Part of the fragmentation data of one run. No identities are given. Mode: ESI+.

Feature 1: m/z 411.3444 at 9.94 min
411.3454=100
396.4760=9
367.3806=8
365.2690=8
359.3288=8
323.3361=8
323.1574=9
267.1716=8
254.1968=9
244.1407=9
233.0782=8
228.1920=13
207.1172=9
189.1609=9
184.0959=11
168.1018=10
165.1152=8
140.0139=8
109.1031=8
108.0902=8
93.0699=10
86.0939=10

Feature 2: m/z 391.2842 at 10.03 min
389.2502=11
347.3276=15
281.1755=10
269.1377=11
264.2684=11
249.1920=11
224.1491=12
208.1668=12
184.0745=48
164.1027=10
157.0850=10
150.0246=10
149.0996=12
149.0218=100
148.9491=11
127.1091=11
125.0005=14
122.0288=11
121.0426=13
119.0888=16
105.0348=12
83.0032=11

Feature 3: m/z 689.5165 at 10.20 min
689.5178=100
687.5615=10
686.6429=9
685.7228=9
650.5349=8
551.5001=12
550.4779=10
545.1674=10
510.5810=8
479.4624=9
471.1159=10
467.1057=14
339.3133=10
264.2659=22
193.1736=9
186.1168=11
184.0753=24
172.0839=8
166.1053=8
150.0721=12
138.1269=8
136.1158=8

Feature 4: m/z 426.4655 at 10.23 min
426.4684=100
424.4185=54
409.4764=13
325.3391=14
324.3258=29
252.2704=13
246.9317=13
245.2649=16
244.2634=25
227.2580=19
214.1781=35
212.2378=13
198.2238=17
198.1815=14
196.1662=14
189.1582=13
187.0454=14
140.0469=13
126.0938=14
121.0252=15
100.0710=16
88.0750=13

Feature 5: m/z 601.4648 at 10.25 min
601.4645=100
598.6232=15
593.4301=11
576.7030=10
560.5115=12
534.1310=11
513.4420=11
475.3713=10
470.5080=10
414.2490=11
409.3640=13
386.9987=12
322.2471=10
277.2597=11
184.0723=12
182.1571=10
182.1115=11
162.0493=10
159.1172=10
139.0912=10
137.1266=13
124.0833=22

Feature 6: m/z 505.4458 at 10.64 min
503.4973=94
503.4537=100
503.4158=98
503.3121=96
502.4919=93
490.4141=56
463.3043=55
443.4212=75
364.3804=70
302.1346=63
256.2958=57
235.2530=60
228.2267=64
223.1382=62
199.0750=63
179.1006=58
175.1508=60
151.1033=62
113.1303=57
96.0535=55
94.0611=62
53.0112=54

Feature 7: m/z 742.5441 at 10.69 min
684.5046=8
683.5024=8
606.5499=6
605.6346=5
605.5490=85
604.5380=43
603.5344=100
602.5203=14
601.5166=32
597.4901=6
538.5213=6
464.3174=7
339.2850=5
308.2965=13
306.3200=6
306.2849=11
267.2650=11
264.2461=9
263.2335=7
184.0721=53
164.0087=8
109.1041=11

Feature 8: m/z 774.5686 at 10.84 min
774.5690=13
772.5452=3
771.6234=3
759.5771=6
633.5756=4
632.5619=3
631.5636=7
630.5518=5
629.5536=5
597.4820=3
574.5765=3
494.5640=5
467.1064=3
462.2629=3
438.4976=5
259.9056=3
189.1725=3
185.0763=9
184.0745=100
133.0869=4
122.9753=3
111.0012=3

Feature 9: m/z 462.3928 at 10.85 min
462.3932=100
460.3362=13
459.3770=14
421.3597=18
420.3455=27
416.4042=13
312.0627=13
299.2363=13
242.2819=27
219.1833=14
181.0267=16
177.1668=13
177.1006=14
149.1556=13
149.1264=16
140.0706=13
131.0797=14
126.0604=12
121.0668=14
108.0634=17
105.0349=14
91.0550=13

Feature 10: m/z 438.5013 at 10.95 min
438.5004=100
421.6884=10
414.0290=8
410.4571=10
379.2775=7
310.9879=7
296.9836=8
250.1776=7
237.2200=7
233.1109=8
228.2269=17
221.1793=7
179.1069=7
132.1008=15
130.0956=7
121.0576=7
101.0714=7
95.0874=8
94.0821=8
86.0941=8
85.1006=9
84.0421=7

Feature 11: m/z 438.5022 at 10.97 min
438.5008=100
436.3918=7
436.2714=8
423.3807=7
359.2606=6
287.1734=6
270.2767=7
245.2287=6
242.2490=7
233.1842=7
230.1375=6
214.2516=8
214.1851=9
201.0909=7
167.0723=6
131.1295=7
123.1158=6
109.1010=8
107.0546=8
101.0716=8
86.1086=9
86.0902=6

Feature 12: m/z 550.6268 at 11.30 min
550.6249=100
548.6124=8
534.5955=7
493.5519=16
492.5457=11
488.4797=7
458.3932=7
433.4120=7
339.3427=7
282.3145=9
282.2808=16
278.2859=7
270.2881=11
267.2823=7
264.2676=35
252.2722=13
245.0985=7
155.8469=8
136.0254=8
129.0191=7
126.0894=7
96.0867=11

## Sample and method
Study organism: Homo sapiens
Mass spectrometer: maXis
Material: fermented food
Food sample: FF5
Title: CF Sputum vs. Food
Tags: sputum
Repository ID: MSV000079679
